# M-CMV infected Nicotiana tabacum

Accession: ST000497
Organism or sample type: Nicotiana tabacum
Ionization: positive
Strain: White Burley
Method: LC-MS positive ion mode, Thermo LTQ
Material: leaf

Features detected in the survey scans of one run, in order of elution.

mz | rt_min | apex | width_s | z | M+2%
194.0 | 6.42 | 2.4e4 | 25 | - | -
295.9 | 6.42 | 1.6e4 | 17 | - | -
189.1 | 6.42 | 1.3e4 | 18 | - | -
188.1 | 6.46 | 1.8e4 | 24 | - | -
287.0 | 6.47 | 2.4e4 | 23 | - | -
213.0 | 6.47 | 1.9e4 | 8 | - | -
303.4 | 6.48 | 1.1e4 | 6 | - | -
244.1 | 6.49 | 9.8e3 | 8 | - | -
233.2 | 6.50 | 1.1e4 | 22 | - | -
310.1 | 6.52 | 1.2e4 | 24 | - | -
266.1 | 6.52 | 1.2e4 | 13 | - | -
324.2 | 6.52 | 1.1e4 | 20 | - | -
193.2 | 6.53 | 1.2e4 | 24 | - | -
210.0 | 6.61 | 2.6e4 | 35 | - | -
303.4 | 6.63 | 1.1e4 | 5 | - | -
95.6 | 6.64 | 2.7e4 | 6 | - | -
209.3 | 6.65 | 1.7e4 | 14 | - | -
286.2 | 6.67 | 1.0e4 | 8 | - | -
303.5 | 6.85 | 1.4e4 | 9 | - | -
303.5 | 7.23 | 1.2e4 | 3 | - | -
